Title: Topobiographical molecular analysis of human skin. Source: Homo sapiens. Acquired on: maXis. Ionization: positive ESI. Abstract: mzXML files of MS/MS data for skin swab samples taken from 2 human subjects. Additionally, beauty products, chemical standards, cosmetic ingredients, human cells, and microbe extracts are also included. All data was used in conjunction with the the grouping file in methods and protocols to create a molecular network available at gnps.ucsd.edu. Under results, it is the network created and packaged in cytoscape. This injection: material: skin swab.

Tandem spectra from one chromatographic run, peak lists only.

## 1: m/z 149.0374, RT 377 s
90.8998 : 11; 93.0357 : 14; 105.0331 : 34; 106.0323 : 13; 111.0461 : 13; 121.0279 : 100; 122.0291 : 37; 122.0637 : 11; 130.9679 : 13; 142.9296 : 11; 147.1174 : 12

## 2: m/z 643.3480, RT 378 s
133.0849 : 8; 134.0900 : 6; 137.0836 : 6; 175.1337 : 11; 177.1142 : 8; 184.1189 : 6; 211.1179 : 6; 224.9206 : 5; 237.1474 : 6; 293.1620 : 6; 316.9920 : 6; 323.8468 : 6; 335.7040 : 6; 365.1358 : 100; 366.1347 : 23; 367.1388 : 9; 465.6748 : 6; 549.5536 : 6

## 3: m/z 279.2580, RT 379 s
107.0852 : 9; 109.1040 : 7; 121.0280 : 13; 121.0685 : 6; 121.1024 : 5; 129.8553 : 5; 137.0976 : 7; 149.0233 : 100; 149.0972 : 16; 150.0258 : 31; 153.0887 : 7; 159.1193 : 5; 163.1093 : 9; 206.0930 : 6; 219.2101 : 7; 243.2134 : 7; 261.2241 : 9; 267.0563 : 5

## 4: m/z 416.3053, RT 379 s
107.0391 : 6; 107.0741 : 7; 111.1174 : 7; 113.1323 : 11; 124.0001 : 6; 133.0887 : 11; 151.0961 : 35; 167.1077 : 6; 187.1149 : 8; 205.1943 : 7; 271.1612 : 7; 272.1526 : 6; 319.2848 : 100; 320.2885 : 23; 331.1657 : 7; 359.2322 : 7; 361.1568 : 6

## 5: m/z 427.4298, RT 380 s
105.0347 : 2; 155.0969 : 3; 156.0766 : 2; 169.0901 : 2; 177.1188 : 3; 229.7894 : 2; 307.9175 : 2; 311.2234 : 2; 324.2298 : 4; 324.3252 : 100; 325.3315 : 23; 326.3292 : 9; 334.0231 : 2; 393.8432 : 3; 395.3006 : 3; 399.2399 : 3; 400.0587 : 3; 424.2762 : 2

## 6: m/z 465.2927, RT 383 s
105.0286 : 7; 131.0863 : 6; 141.1147 : 7; 206.1354 : 7; 233.0714 : 6; 236.0038 : 6; 253.1407 : 7; 283.1752 : 6; 336.1744 : 6; 339.1558 : 10; 363.3082 : 6; 365.3140 : 8; 385.2928 : 100; 386.2932 : 31; 427.1029 : 6; 451.3742 : 7; 463.2327 : 9; 463.2928 : 6

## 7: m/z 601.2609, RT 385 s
102.0656 : 31; 133.0862 : 32; 175.1365 : 33; 177.1088 : 43; 207.0357 : 28; 210.1140 : 28; 221.1394 : 44; 227.8796 : 31; 261.1097 : 47; 279.1245 : 29; 302.1774 : 29; 313.0081 : 29; 365.1368 : 100; 366.1434 : 31; 406.2190 : 29; 593.9092 : 45; 594.4313 : 35; 594.9141 : 41

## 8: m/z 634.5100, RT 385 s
101.0607 : 48; 101.0927 : 45; 124.0777 : 45; 133.0872 : 48; 137.1000 : 47; 145.1011 : 52; 177.1120 : 83; 221.1411 : 53; 230.1574 : 47; 233.7884 : 52; 247.2074 : 73; 337.1027 : 100; 363.1776 : 48; 381.1935 : 50; 424.2478 : 48; 523.3191 : 72; 555.8553 : 45; 617.4280 : 90

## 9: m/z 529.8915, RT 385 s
121.1021 : 12; 128.8536 : 13; 133.0857 : 26; 183.0791 : 12; 203.1035 : 13; 209.1924 : 20; 233.0775 : 16; 253.2160 : 100; 254.2183 : 21; 432.1640 : 12; 518.8471 : 20; 519.3505 : 26; 520.3783 : 12; 521.3215 : 15; 521.8323 : 20; 527.3682 : 79; 527.8669 : 83; 528.3710 : 19

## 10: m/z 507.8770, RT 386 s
133.0866 : 23; 191.1765 : 12; 221.1387 : 14; 253.2149 : 100; 254.2227 : 41; 395.2188 : 11; 483.8004 : 10; 496.8372 : 64; 497.3438 : 24; 497.8495 : 15; 499.3177 : 55; 499.8170 : 35; 500.3203 : 10; 504.8019 : 13; 504.9177 : 10; 505.3499 : 99; 505.8517 : 38; 506.3587 : 19

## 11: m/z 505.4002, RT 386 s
95.0852 : 11; 191.1775 : 15; 218.0968 : 19; 241.2160 : 14; 253.2142 : 100; 254.2192 : 23; 340.2184 : 15; 349.2259 : 14; 421.8552 : 11; 496.8395 : 32; 497.3378 : 12; 497.8479 : 16; 499.3151 : 52; 499.8129 : 31; 500.3196 : 13; 502.3365 : 11; 502.3772 : 14; 503.3389 : 15

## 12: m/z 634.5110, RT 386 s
103.0512 : 24; 117.0899 : 30; 133.0848 : 37; 155.0995 : 47; 164.1012 : 26; 178.1278 : 22; 199.1254 : 21; 221.1367 : 23; 237.1322 : 40; 254.1540 : 23; 259.0846 : 22; 265.1674 : 32; 335.2688 : 30; 337.1082 : 76; 355.9649 : 25; 617.4293 : 100; 618.4326 : 36; 619.4363 : 25

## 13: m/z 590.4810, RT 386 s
117.0772 : 20; 133.0866 : 43; 147.0861 : 20; 168.1057 : 21; 173.1005 : 19; 207.7887 : 22; 224.1401 : 19; 229.8106 : 24; 265.1652 : 35; 266.1441 : 23; 301.8386 : 19; 335.2581 : 33; 364.7935 : 25; 447.2588 : 54; 553.2845 : 23; 573.3970 : 100; 574.4002 : 38; 588.3688 : 24

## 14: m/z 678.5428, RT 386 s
133.0857 : 7; 177.1132 : 7; 189.0401 : 4; 221.1407 : 6; 225.1116 : 5; 247.1282 : 5; 337.1042 : 61; 338.1060 : 9; 340.2184 : 5; 343.9843 : 5; 365.0821 : 4; 365.1356 : 100; 366.1430 : 19; 367.1436 : 6; 455.5531 : 4; 638.3788 : 6; 657.0000 : 5; 661.4483 : 7

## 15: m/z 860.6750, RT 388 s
95.0858 : 25; 97.0662 : 19; 99.0430 : 16; 122.1056 : 18; 131.0750 : 17; 214.1246 : 16; 235.2163 : 16; 243.1528 : 16; 253.2140 : 100; 254.2230 : 19; 291.2012 : 16; 357.7717 : 16; 385.2870 : 20; 529.3382 : 20; 713.6251 : 17; 843.5654 : 40; 844.5803 : 18; 858.7334 : 17

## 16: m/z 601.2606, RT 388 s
102.0686 : 40; 127.1475 : 31; 134.0855 : 44; 146.0931 : 32; 155.0982 : 32; 168.1047 : 55; 187.1313 : 38; 230.1543 : 31; 243.1621 : 35; 261.1156 : 44; 310.9991 : 34; 350.7957 : 35; 365.1347 : 100; 506.2814 : 35; 585.4028 : 34; 587.3889 : 36; 593.9159 : 35; 596.8914 : 34

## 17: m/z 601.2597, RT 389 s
124.0810 : 31; 133.0892 : 25; 141.1099 : 18; 177.1105 : 38; 186.1248 : 20; 210.1152 : 24; 233.0783 : 26; 233.1776 : 22; 261.1100 : 47; 309.1828 : 24; 365.1349 : 100; 366.1429 : 45; 371.2438 : 21; 494.2961 : 21; 502.8141 : 21; 570.3351 : 23; 593.9235 : 38; 594.4180 : 42

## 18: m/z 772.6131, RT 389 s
100.0478 : 15; 102.0666 : 17; 109.1020 : 23; 111.0804 : 24; 121.1048 : 15; 133.0782 : 16; 199.1249 : 24; 214.1275 : 16; 221.1334 : 18; 251.1548 : 20; 253.2154 : 100; 254.2216 : 17; 279.2260 : 15; 551.3083 : 17; 740.9928 : 17; 744.1570 : 17; 755.5190 : 24; 756.5232 : 26

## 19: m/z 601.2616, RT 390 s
105.0299 : 24; 117.0887 : 26; 133.0858 : 64; 163.0771 : 37; 164.0783 : 25; 177.1081 : 32; 221.1387 : 31; 233.0763 : 28; 243.1539 : 23; 261.1114 : 50; 287.1639 : 24; 337.0983 : 30; 365.1358 : 100; 479.1794 : 24; 480.1641 : 24; 490.7394 : 22; 495.8001 : 24; 594.4190 : 34

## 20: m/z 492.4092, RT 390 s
133.0861 : 25; 144.0801 : 17; 155.0995 : 14; 183.2108 : 16; 210.1225 : 14; 241.2117 : 18; 248.0354 : 15; 301.2136 : 16; 346.1967 : 16; 377.2130 : 23; 392.7486 : 23; 406.2487 : 24; 483.8463 : 100; 484.3490 : 76; 486.3238 : 39; 486.8234 : 14; 490.3071 : 39; 490.8126 : 23

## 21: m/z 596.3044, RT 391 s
105.0330 : 63; 113.0625 : 11; 149.0604 : 100; 150.0681 : 17; 163.0744 : 88; 163.8721 : 10; 164.0817 : 21; 175.0891 : 12; 177.1145 : 21; 193.0879 : 62; 210.1167 : 12; 221.1157 : 41; 334.7067 : 12; 337.1045 : 12; 341.1025 : 84; 399.1443 : 19; 415.2601 : 14; 579.4026 : 17

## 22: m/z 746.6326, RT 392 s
117.0906 : 39; 133.0835 : 41; 137.1325 : 38; 203.1403 : 38; 218.1145 : 38; 233.1715 : 38; 243.1544 : 41; 269.0584 : 38; 269.2444 : 46; 273.8412 : 38; 283.1535 : 42; 297.0800 : 39; 347.9970 : 38; 372.2440 : 38; 405.1975 : 38; 454.2723 : 38; 729.5378 : 100; 737.9323 : 38

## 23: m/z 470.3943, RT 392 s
124.0777 : 11; 210.1167 : 11; 254.1349 : 11; 261.1030 : 15; 285.1552 : 11; 323.2246 : 12; 343.2618 : 13; 452.3664 : 12; 453.3151 : 12; 461.8356 : 100; 461.9026 : 13; 462.3377 : 41; 464.3100 : 41; 464.8269 : 20; 467.7669 : 12; 468.2978 : 12; 468.3932 : 26; 468.7932 : 21

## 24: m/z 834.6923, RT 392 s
117.0861 : 40; 121.0619 : 36; 133.0872 : 41; 160.9858 : 39; 175.1390 : 37; 177.1155 : 33; 245.1380 : 30; 315.2936 : 67; 336.1743 : 31; 537.2666 : 33; 626.3339 : 33; 635.3680 : 33; 713.5293 : 33; 817.5767 : 100; 818.5961 : 67; 819.6013 : 43; 830.5175 : 39; 831.4402 : 34

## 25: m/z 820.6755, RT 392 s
113.0583 : 67; 157.0843 : 62; 175.1352 : 64; 201.1163 : 53; 257.2511 : 58; 267.2351 : 53; 272.2510 : 53; 287.1505 : 60; 289.1722 : 58; 306.1964 : 56; 400.2617 : 71; 435.2072 : 62; 485.2928 : 100; 509.3819 : 64; 733.9193 : 67; 803.5666 : 60; 804.5695 : 60; 818.5893 : 69

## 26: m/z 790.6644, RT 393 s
95.0852 : 58; 116.0589 : 56; 142.0942 : 65; 168.1013 : 60; 175.1338 : 65; 220.1925 : 60; 221.1377 : 100; 264.2434 : 51; 297.9099 : 51; 309.1888 : 56; 374.2377 : 67; 434.0631 : 56; 561.1271 : 70; 568.5699 : 54; 586.3243 : 54; 735.3096 : 54; 775.5886 : 84; 784.0059 : 54

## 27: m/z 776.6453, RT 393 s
133.0866 : 61; 155.1069 : 25; 177.1126 : 70; 191.0960 : 26; 199.1287 : 27; 235.8266 : 28; 257.2492 : 53; 309.1916 : 27; 311.1999 : 33; 353.2158 : 39; 359.3056 : 28; 591.3615 : 37; 616.9199 : 26; 623.0986 : 31; 759.5428 : 100; 760.5389 : 66; 773.5573 : 61; 774.5729 : 39

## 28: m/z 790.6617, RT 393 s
133.0836 : 31; 177.1109 : 70; 179.0045 : 28; 179.1296 : 29; 183.0467 : 24; 204.1532 : 30; 233.1745 : 29; 265.1848 : 26; 268.9867 : 24; 309.1858 : 26; 347.9377 : 28; 485.2989 : 32; 606.9353 : 26; 666.6573 : 27; 751.0721 : 27; 773.5672 : 100; 774.5648 : 44; 788.5911 : 26

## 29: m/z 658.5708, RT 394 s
133.0840 : 53; 161.1145 : 57; 168.1037 : 27; 177.1111 : 61; 199.1217 : 27; 200.1362 : 28; 212.1391 : 27; 221.1371 : 29; 239.0866 : 27; 265.1666 : 42; 292.1655 : 28; 320.2124 : 29; 345.8897 : 30; 365.1378 : 43; 410.4737 : 29; 459.2828 : 30; 641.4790 : 100; 642.4832 : 54

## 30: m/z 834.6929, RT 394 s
97.0633 : 71; 142.0918 : 66; 221.1347 : 56; 271.2480 : 59; 309.2049 : 54; 315.2987 : 56; 327.2083 : 100; 368.0629 : 56; 381.9934 : 54; 406.0144 : 59; 542.3019 : 59; 614.3890 : 54; 708.5613 : 56; 717.3105 : 61; 811.4099 : 68; 817.5934 : 90; 818.5779 : 71; 832.8398 : 63

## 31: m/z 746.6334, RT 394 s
128.0648 : 24; 133.0851 : 43; 168.1066 : 29; 175.1338 : 26; 177.1103 : 43; 189.0319 : 26; 220.8067 : 26; 221.1414 : 37; 244.0278 : 27; 265.1686 : 36; 281.2444 : 31; 317.2151 : 26; 317.7004 : 27; 396.9430 : 27; 423.4821 : 27; 547.3353 : 35; 560.2844 : 26; 729.5316 : 100

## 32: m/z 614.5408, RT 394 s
133.0839 : 66; 189.0975 : 40; 212.1362 : 36; 221.1344 : 81; 233.0669 : 47; 233.1654 : 36; 250.1662 : 37; 254.1394 : 43; 283.6906 : 40; 320.7486 : 41; 331.2112 : 50; 337.1004 : 63; 338.1129 : 43; 504.2522 : 39; 509.3999 : 50; 525.7974 : 37; 597.4592 : 100; 598.4629 : 87

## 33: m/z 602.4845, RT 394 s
124.0786 : 21; 146.0919 : 22; 177.1102 : 32; 198.7659 : 22; 261.1058 : 48; 267.1246 : 33; 301.1446 : 22; 335.8644 : 22; 365.1319 : 100; 366.1384 : 43; 428.2664 : 22; 472.7859 : 25; 516.2755 : 23; 538.8255 : 30; 548.0214 : 24; 551.0417 : 24; 593.9182 : 47; 596.9010 : 30

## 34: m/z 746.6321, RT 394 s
103.0735 : 20; 117.0900 : 25; 126.1103 : 18; 133.0828 : 34; 146.1059 : 16; 155.0929 : 15; 177.1136 : 43; 221.1414 : 19; 226.8692 : 18; 265.1660 : 16; 302.1462 : 18; 342.9305 : 16; 367.0224 : 20; 374.0225 : 17; 480.2385 : 16; 516.9763 : 17; 729.5388 : 100; 730.5349 : 43

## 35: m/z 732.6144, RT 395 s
124.0755 : 41; 133.0853 : 79; 177.1122 : 53; 183.2083 : 51; 199.1305 : 38; 210.1226 : 38; 221.1393 : 86; 243.1539 : 38; 295.6938 : 40; 315.2864 : 40; 316.2033 : 41; 381.9820 : 44; 469.5320 : 44; 547.3284 : 45; 548.8412 : 41; 715.5096 : 100; 716.5244 : 45; 729.5427 : 56

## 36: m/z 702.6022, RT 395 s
117.0910 : 32; 133.0866 : 47; 177.1107 : 29; 221.1377 : 32; 227.2347 : 28; 232.1253 : 25; 237.1323 : 26; 265.1663 : 22; 271.2628 : 36; 309.1864 : 33; 365.1331 : 71; 367.7198 : 24; 372.7546 : 23; 386.8902 : 22; 397.2364 : 30; 418.6841 : 26; 685.5049 : 100; 686.5171 : 43

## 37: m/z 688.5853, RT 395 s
124.0799 : 37; 133.0872 : 57; 177.1093 : 79; 199.1305 : 34; 210.1226 : 23; 253.9196 : 25; 264.8419 : 27; 271.2596 : 25; 285.9356 : 24; 301.2771 : 30; 309.1880 : 33; 353.0151 : 23; 503.3026 : 23; 507.1319 : 23; 671.4912 : 100; 672.4993 : 40; 673.5062 : 30; 685.5040 : 61

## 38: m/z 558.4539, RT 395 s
83.9883 : 33; 102.0646 : 31; 124.0840 : 52; 130.0730 : 29; 133.0876 : 89; 177.1129 : 44; 188.0982 : 30; 222.1443 : 34; 227.8556 : 33; 243.1498 : 37; 295.6870 : 37; 315.2847 : 41; 549.8890 : 100; 550.3900 : 85; 550.5101 : 38; 552.3665 : 81; 553.3672 : 31; 556.4382 : 30

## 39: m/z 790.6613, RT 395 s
146.0920 : 26; 163.0764 : 28; 177.1138 : 44; 219.1229 : 26; 221.1328 : 52; 261.1049 : 23; 271.2711 : 33; 283.3124 : 24; 337.1035 : 25; 369.2236 : 27; 449.1845 : 24; 458.3245 : 33; 570.2783 : 26; 589.9604 : 24; 622.9252 : 24; 773.5628 : 100; 774.5631 : 31; 775.5594 : 24

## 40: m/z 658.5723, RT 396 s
133.0843 : 13; 168.1066 : 16; 177.1128 : 31; 199.1213 : 25; 233.1777 : 18; 239.1605 : 13; 247.8415 : 13; 264.1273 : 13; 265.1672 : 22; 315.2905 : 16; 459.2784 : 15; 543.3738 : 12; 553.4288 : 13; 561.4009 : 49; 563.3953 : 14; 641.4807 : 100; 642.4824 : 12; 643.4805 : 12

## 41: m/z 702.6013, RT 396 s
133.0878 : 37; 163.0753 : 36; 175.1344 : 36; 177.1159 : 26; 221.1359 : 39; 234.1564 : 24; 243.1497 : 32; 265.1647 : 24; 266.1584 : 27; 343.1540 : 28; 349.8989 : 26; 353.2206 : 28; 365.1334 : 59; 503.3101 : 28; 605.4221 : 77; 606.4273 : 38; 685.5135 : 100; 700.4608 : 25

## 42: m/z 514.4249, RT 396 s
102.0669 : 9; 133.0871 : 28; 295.6883 : 13; 313.3917 : 11; 377.2068 : 11; 406.2491 : 12; 414.7652 : 10; 415.2615 : 11; 417.2324 : 11; 417.7408 : 14; 505.8610 : 100; 506.3642 : 43; 506.8658 : 27; 507.3723 : 13; 508.3406 : 72; 508.8430 : 11; 509.3443 : 12; 512.4116 : 11

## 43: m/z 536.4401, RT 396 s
124.0777 : 20; 133.0855 : 39; 315.1718 : 14; 320.7487 : 23; 333.1897 : 16; 337.1033 : 14; 339.7200 : 14; 375.1861 : 13; 436.7692 : 15; 439.2552 : 32; 516.3391 : 17; 519.8828 : 14; 527.8798 : 100; 528.3734 : 56; 529.3766 : 22; 530.3539 : 48; 530.8546 : 21; 534.8730 : 21

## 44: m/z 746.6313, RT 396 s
146.0934 : 47; 153.0732 : 25; 159.1019 : 38; 164.1013 : 26; 176.1379 : 25; 177.1102 : 35; 195.0645 : 25; 221.1371 : 35; 265.1619 : 48; 309.1965 : 30; 445.8826 : 25; 457.8011 : 25; 507.2574 : 29; 649.4500 : 58; 650.4511 : 38; 686.5537 : 26; 729.5320 : 100; 730.5338 : 57

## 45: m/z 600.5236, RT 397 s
131.0704 : 18; 133.0849 : 35; 177.1114 : 26; 213.2211 : 22; 221.1384 : 35; 257.2451 : 26; 261.1066 : 37; 265.1603 : 16; 272.2674 : 16; 301.2724 : 18; 322.7708 : 15; 365.1382 : 55; 366.1481 : 17; 415.2561 : 41; 583.4399 : 100; 584.4402 : 54; 585.4469 : 26; 593.9247 : 27

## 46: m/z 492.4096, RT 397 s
133.0858 : 33; 177.1095 : 17; 227.2346 : 16; 232.1282 : 20; 295.7073 : 12; 385.0306 : 13; 392.7460 : 34; 392.7886 : 13; 393.2533 : 18; 395.2225 : 15; 472.3002 : 18; 481.5724 : 12; 483.8507 : 91; 484.3500 : 100; 484.8535 : 53; 486.3282 : 78; 486.8289 : 28; 489.7992 : 18

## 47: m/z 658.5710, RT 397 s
102.0686 : 28; 124.0797 : 51; 133.0868 : 67; 168.1092 : 28; 177.1122 : 50; 188.1044 : 29; 212.1316 : 28; 235.7899 : 28; 243.1527 : 62; 283.1802 : 34; 368.8987 : 28; 459.2754 : 46; 460.2870 : 28; 482.7163 : 28; 641.4868 : 100; 642.4878 : 54; 643.4817 : 35; 656.5037 : 34

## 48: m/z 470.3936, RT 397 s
133.0853 : 14; 177.1081 : 18; 265.1589 : 8; 271.2701 : 8; 279.2220 : 10; 342.7621 : 8; 362.7249 : 15; 370.7357 : 23; 371.7318 : 13; 373.2144 : 19; 373.7226 : 12; 461.8366 : 100; 462.3380 : 53; 462.8434 : 21; 463.6562 : 8; 464.3119 : 59; 464.8186 : 38; 468.3921 : 10

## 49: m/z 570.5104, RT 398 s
124.0776 : 19; 133.0856 : 26; 168.1038 : 10; 183.2084 : 24; 221.1410 : 14; 232.1251 : 10; 309.1904 : 14; 315.2894 : 13; 333.3257 : 10; 353.2128 : 12; 365.1334 : 13; 371.2285 : 50; 372.2332 : 11; 399.7446 : 10; 492.2600 : 11; 553.4300 : 100; 554.4319 : 19; 555.4359 : 13

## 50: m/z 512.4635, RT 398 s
133.0857 : 28; 177.1110 : 23; 221.1387 : 21; 252.1608 : 8; 254.1380 : 9; 271.2676 : 12; 296.1519 : 9; 296.1930 : 8; 301.2721 : 15; 327.2015 : 15; 328.2173 : 9; 345.2908 : 12; 406.2514 : 10; 406.7495 : 16; 495.3897 : 100; 496.3913 : 33; 505.8635 : 20; 509.3548 : 8

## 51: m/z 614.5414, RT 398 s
102.0698 : 20; 117.0920 : 13; 133.0849 : 40; 174.1536 : 18; 177.1113 : 30; 199.1263 : 20; 266.1408 : 13; 269.2410 : 14; 271.2601 : 13; 309.1942 : 13; 315.2845 : 13; 328.1692 : 14; 337.0993 : 21; 396.7052 : 15; 415.2528 : 15; 416.2582 : 17; 597.4545 : 100; 598.4594 : 47

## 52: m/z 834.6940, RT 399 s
117.0909 : 35; 133.0838 : 24; 165.0654 : 22; 166.0965 : 28; 177.1122 : 21; 183.2088 : 23; 190.1214 : 45; 265.1618 : 22; 337.1227 : 23; 365.1385 : 27; 519.2886 : 22; 573.3813 : 23; 635.3710 : 23; 737.5001 : 87; 737.5756 : 22; 773.9943 : 23; 817.5872 : 100; 818.5970 : 68

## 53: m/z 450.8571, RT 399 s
102.0686 : 12; 155.0981 : 12; 177.1154 : 11; 254.1492 : 12; 265.1674 : 12; 340.2071 : 19; 349.2171 : 12; 351.2022 : 47; 351.7007 : 16; 362.2162 : 24; 439.8268 : 33; 440.3289 : 28; 440.8261 : 17; 442.3011 : 100; 442.8016 : 29; 443.3062 : 21; 443.8070 : 11; 448.3380 : 35

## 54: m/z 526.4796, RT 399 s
133.0869 : 17; 148.1006 : 7; 177.1109 : 17; 221.1399 : 7; 231.1960 : 7; 266.1659 : 8; 283.1749 : 7; 301.2239 : 7; 315.2851 : 16; 327.1991 : 19; 328.2113 : 9; 362.7341 : 7; 384.2233 : 8; 384.2505 : 7; 385.2256 : 8; 505.2976 : 7; 509.4059 : 100; 510.4055 : 26

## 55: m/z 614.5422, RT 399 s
117.0861 : 16; 133.0853 : 45; 177.1111 : 25; 183.2041 : 12; 199.1248 : 13; 221.1357 : 20; 223.1558 : 14; 266.1678 : 15; 271.2662 : 13; 291.2289 : 10; 337.1021 : 11; 379.2469 : 12; 415.2532 : 32; 416.2669 : 10; 509.4117 : 14; 553.4276 : 11; 597.4585 : 100; 598.4592 : 30

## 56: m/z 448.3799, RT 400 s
133.0838 : 9; 155.0721 : 9; 183.2107 : 10; 340.2057 : 33; 343.7739 : 15; 348.7213 : 13; 349.2189 : 14; 351.2005 : 18; 351.7069 : 14; 425.1961 : 12; 431.3090 : 13; 439.8258 : 96; 440.3269 : 78; 440.8220 : 12; 441.8133 : 9; 442.2973 : 100; 442.8032 : 25; 443.3071 : 9

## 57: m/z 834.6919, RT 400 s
113.1281 : 14; 117.0893 : 25; 155.0697 : 16; 177.1129 : 57; 212.1419 : 14; 221.1396 : 15; 265.1654 : 19; 272.2632 : 19; 282.1989 : 14; 309.1977 : 19; 315.2905 : 19; 353.2155 : 36; 441.2619 : 18; 474.2353 : 14; 737.4923 : 19; 817.5862 : 100; 818.5897 : 37; 820.5995 : 23

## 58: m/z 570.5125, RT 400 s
103.0815 : 14; 113.1344 : 14; 133.0858 : 34; 166.0888 : 15; 177.1123 : 34; 221.1356 : 20; 265.1614 : 27; 268.2364 : 29; 283.1738 : 25; 290.3568 : 17; 325.6994 : 15; 337.0959 : 24; 371.2256 : 48; 398.2433 : 17; 553.4298 : 100; 554.4306 : 65; 555.4402 : 17; 563.9000 : 14

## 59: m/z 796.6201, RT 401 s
117.0893 : 44; 124.0754 : 31; 133.0837 : 51; 159.1118 : 30; 173.0847 : 30; 300.1689 : 33; 328.9514 : 38; 337.2797 : 33; 352.7347 : 31; 459.2611 : 35; 498.5799 : 31; 619.4460 : 32; 645.7899 : 31; 784.2062 : 33; 792.6009 : 100; 793.5889 : 77; 794.5076 : 32; 794.5991 : 31

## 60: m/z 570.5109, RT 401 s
103.0746 : 9; 133.0854 : 34; 177.1140 : 11; 221.1351 : 17; 243.1497 : 7; 255.2346 : 9; 261.1080 : 7; 271.2620 : 8; 315.2923 : 11; 316.2965 : 9; 353.2093 : 8; 371.2285 : 26; 372.2307 : 17; 465.3705 : 10; 549.3323 : 9; 553.4312 : 100; 554.4351 : 34; 555.4333 : 8

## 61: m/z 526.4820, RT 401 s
133.0864 : 13; 146.1160 : 8; 177.1134 : 20; 178.1292 : 8; 212.1333 : 9; 221.1379 : 16; 265.1642 : 12; 287.1808 : 8; 315.2886 : 10; 327.1997 : 44; 328.2014 : 14; 391.7233 : 11; 406.2549 : 8; 428.2641 : 13; 465.3773 : 8; 509.4037 : 100; 510.4110 : 32; 511.4034 : 10

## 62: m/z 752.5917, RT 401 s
117.0911 : 44; 133.0850 : 44; 136.0844 : 42; 167.0743 : 42; 177.1119 : 60; 228.1137 : 45; 232.1283 : 65; 269.2575 : 40; 274.9710 : 40; 291.2113 : 40; 296.8436 : 48; 337.1021 : 74; 369.8542 : 47; 430.7018 : 50; 652.9174 : 48; 728.4354 : 40; 748.5637 : 100; 749.5806 : 76

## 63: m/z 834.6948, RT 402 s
113.1268 : 23; 133.0881 : 47; 223.1490 : 21; 233.0714 : 20; 265.1663 : 23; 355.2263 : 20; 615.6071 : 25; 622.8357 : 23; 691.2764 : 23; 739.9323 : 21; 751.5124 : 25; 817.5928 : 100; 818.5884 : 26; 819.5765 : 27; 830.5767 : 22; 831.4313 : 49; 831.5887 : 26; 832.4403 : 48

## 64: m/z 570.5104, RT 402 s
93.0718 : 10; 117.0909 : 18; 133.0859 : 15; 145.0196 : 11; 183.2090 : 11; 221.1375 : 16; 227.2390 : 12; 233.1745 : 10; 267.2319 : 21; 283.1780 : 13; 354.2114 : 11; 371.2269 : 62; 372.2346 : 11; 388.2473 : 10; 509.4268 : 11; 538.8329 : 17; 553.4293 : 100; 554.4326 : 44

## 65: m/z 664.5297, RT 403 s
117.0915 : 21; 146.0919 : 9; 168.1064 : 10; 177.1132 : 34; 190.1205 : 9; 221.1436 : 12; 232.1434 : 9; 233.1776 : 12; 265.1621 : 19; 287.1411 : 14; 303.2162 : 13; 325.1978 : 63; 365.1360 : 100; 366.1403 : 23; 438.2862 : 11; 466.3145 : 11; 660.5085 : 9; 662.4003 : 9

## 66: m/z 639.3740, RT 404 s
102.0645 : 11; 124.0788 : 8; 133.0872 : 25; 173.1003 : 7; 177.1113 : 22; 199.1247 : 7; 221.1368 : 14; 255.2277 : 9; 274.7038 : 7; 309.1810 : 12; 325.1974 : 100; 326.2025 : 20; 337.1041 : 87; 338.1092 : 18; 349.9803 : 7; 414.4267 : 7; 459.2820 : 14; 549.3857 : 7

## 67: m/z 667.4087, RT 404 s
102.0683 : 10; 133.0859 : 14; 157.1315 : 12; 175.1345 : 11; 177.1098 : 17; 190.1186 : 15; 250.1629 : 11; 308.1860 : 11; 317.1654 : 10; 325.1953 : 36; 326.2013 : 11; 344.2127 : 11; 365.1360 : 67; 366.1390 : 21; 431.8576 : 11; 663.4626 : 54; 664.4694 : 100; 665.4706 : 35

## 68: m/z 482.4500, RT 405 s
127.1523 : 8; 133.0851 : 40; 141.1121 : 15; 166.0939 : 8; 177.1109 : 16; 221.1345 : 18; 267.2286 : 17; 283.1742 : 93; 284.1764 : 21; 285.1804 : 8; 291.0992 : 8; 315.2766 : 11; 450.3014 : 12; 450.7883 : 11; 461.2688 : 10; 465.3796 : 100; 466.3812 : 35; 467.3817 : 8

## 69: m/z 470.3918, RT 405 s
133.0846 : 20; 199.1285 : 12; 205.1939 : 14; 223.2000 : 13; 267.2342 : 17; 362.2328 : 12; 370.7311 : 24; 371.2337 : 19; 373.2024 : 16; 455.3152 : 12; 461.8364 : 100; 462.2949 : 25; 462.3359 : 37; 462.8042 : 12; 462.8384 : 38; 464.3109 : 49; 464.8152 : 20; 465.3184 : 14

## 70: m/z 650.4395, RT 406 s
103.0204 : 9; 133.0883 : 7; 147.0462 : 14; 168.1038 : 8; 177.1109 : 6; 191.0743 : 7; 192.0784 : 7; 221.0823 : 5; 221.1369 : 12; 235.0959 : 6; 276.0798 : 5; 337.1038 : 100; 338.1059 : 31; 365.1405 : 5; 411.2039 : 9; 453.2521 : 22; 454.2541 : 6; 455.2663 : 6

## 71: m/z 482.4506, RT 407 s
127.1492 : 4; 133.0868 : 19; 134.0891 : 3; 141.1122 : 6; 151.0958 : 5; 177.1119 : 23; 183.2106 : 6; 195.1233 : 5; 239.1470 : 6; 271.2616 : 4; 283.1749 : 71; 284.1770 : 11; 377.3171 : 3; 465.3784 : 100; 466.3807 : 33; 467.3841 : 8; 468.3970 : 3; 480.3979 : 3

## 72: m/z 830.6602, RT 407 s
103.0512 : 56; 149.0628 : 71; 205.0803 : 60; 247.9351 : 60; 267.2322 : 100; 291.2145 : 51; 330.1930 : 64; 338.1017 : 53; 380.9603 : 69; 391.2235 : 51; 532.9245 : 62; 635.3845 : 69; 654.1233 : 51; 673.2960 : 53; 754.7381 : 56; 813.5499 : 69; 814.5844 : 73; 817.6089 : 80

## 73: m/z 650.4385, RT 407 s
117.0911 : 7; 124.0798 : 4; 133.0818 : 7; 146.0911 : 5; 168.1090 : 5; 177.1100 : 8; 188.1171 : 4; 221.1377 : 5; 243.1553 : 4; 275.1852 : 4; 287.6863 : 4; 316.7973 : 5; 337.1038 : 100; 338.1062 : 27; 352.6898 : 5; 399.8598 : 4; 453.2445 : 6; 629.3777 : 4

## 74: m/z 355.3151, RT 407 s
129.0861 : 35; 129.1516 : 30; 152.1004 : 30; 161.0412 : 30; 166.0016 : 33; 228.2247 : 33; 262.0500 : 30; 267.2578 : 29; 295.2868 : 38; 314.2666 : 26; 331.2974 : 100
